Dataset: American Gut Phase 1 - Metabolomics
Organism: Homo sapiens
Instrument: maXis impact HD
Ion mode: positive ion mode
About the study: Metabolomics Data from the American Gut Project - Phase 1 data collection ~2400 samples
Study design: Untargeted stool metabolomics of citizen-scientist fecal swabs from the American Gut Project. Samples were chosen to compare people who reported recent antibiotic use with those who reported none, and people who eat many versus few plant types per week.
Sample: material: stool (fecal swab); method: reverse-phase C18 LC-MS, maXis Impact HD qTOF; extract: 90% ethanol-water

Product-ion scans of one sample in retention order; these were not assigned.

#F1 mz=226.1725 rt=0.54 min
Peak m/z,Relative
84.0434,46
84.0770,81
86.0587,69
125.0685,314
141.0655,41
153.0612,28
154.0709,109
155.0748,33
171.0984,37
175.1196,29
181.1091,28
190.9888,27
197.0919,213
200.1071,37
208.1109,41
209.0963,31
209.1281,1000
210.1294,182

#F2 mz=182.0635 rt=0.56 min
Peak m/z,Relative
97.9693,198
112.0738,81
131.9748,88
138.0524,63
139.9612,72
140.9601,185
146.0416,113
157.9801,88
158.9753,56
159.9624,135
165.0293,53
165.0697,75
166.0224,91
166.0477,94
171.0078,81
182.0674,1000

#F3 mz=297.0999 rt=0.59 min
Peak m/z,Relative
82.0639,66
86.0939,62
122.0706,1000
123.0729,332
131.0144,62
136.0746,190
140.0997,62
150.0652,78
173.0792,62
183.0058,55
204.0593,62
208.1100,57
239.1387,102
245.0505,102
250.0046,55
251.1219,59
269.1056,95
297.1009,991

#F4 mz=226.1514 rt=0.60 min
Peak m/z,Relative
84.0792,15
114.9508,12
123.0274,19
125.0693,125
126.0734,21
129.1012,13
154.0734,47
165.0572,14
169.1010,14
176.0007,14
181.1345,51
193.0252,16
194.0934,18
197.0907,13
202.0950,14
209.1272,485
210.1337,138
226.1542,1000

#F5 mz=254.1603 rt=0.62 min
Peak m/z,Relative
125.0682,93
126.0514,45
126.0903,49
139.0836,43
167.1141,83
185.0998,49
192.0781,53
194.1295,138
195.0782,59
195.1104,471
195.8686,63
196.1118,170
208.0366,59
218.0252,69
237.1216,59
244.0435,53
249.9029,65
254.1577,1000

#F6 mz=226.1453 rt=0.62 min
Peak m/z,Relative
84.0789,20
86.0611,23
97.0745,23
125.0672,159
127.9726,23
128.0403,42
154.0731,181
189.0624,33
195.0395,27
206.1682,22
208.9943,23
209.1275,1000
210.1318,78

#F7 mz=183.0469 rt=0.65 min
Peak m/z,Relative
97.9670,409
103.0380,107
106.9443,130
113.9623,259
131.9775,137
134.9907,134
137.0370,130
137.0840,122
140.0095,145
141.9592,1000
153.0685,149
158.0538,111
159.9674,965
165.0415,157
166.0540,115
167.0416,286
175.0802,168
183.0489,786

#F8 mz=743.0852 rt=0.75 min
Peak m/z,Relative
122.0569,81
185.0699,101
219.0542,128
228.9725,81
246.9188,88
315.0966,74
331.9614,166
355.1273,98
393.0359,88
462.3005,101
540.9501,91
565.0057,108
572.0038,98
580.5494,95
643.9075,118
644.0178,1000
644.1859,118
679.3849,91

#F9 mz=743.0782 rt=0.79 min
Peak m/z,Relative
95.0818,76
122.0542,104
265.0731,73
328.0589,85
370.8682,70
415.1231,104
523.6951,73
534.8776,82
563.7990,60
565.5270,63
577.0393,120
643.9078,66
643.9643,108
644.0089,1000
645.0125,114
648.0237,66
705.9673,63
721.9359,57

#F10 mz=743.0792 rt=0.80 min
Peak m/z,Relative
122.0535,129
151.0428,85
198.0721,85
288.9290,95
311.0971,92
377.9774,99
399.1584,146
514.8005,85
534.6302,102
546.0618,82
585.4637,109
607.0252,99
643.9438,102
644.0051,1000
645.0084,231
646.0042,92
652.0649,88
670.0139,95

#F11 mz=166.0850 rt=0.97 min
Peak m/z,Relative
84.9580,27
120.0791,1000
121.0835,104
125.9845,28
131.0457,21
149.0521,24
166.0849,615

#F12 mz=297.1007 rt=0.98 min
Peak m/z,Relative
119.0675,34
122.0687,781
123.0768,160
130.0283,37
161.1084,34
181.1067,36
190.1359,41
210.0668,38
245.0662,56
257.2434,34
267.9213,37
268.0748,34
269.1111,128
276.1084,52
279.2177,34
287.1637,41
289.0743,36
297.0999,1000
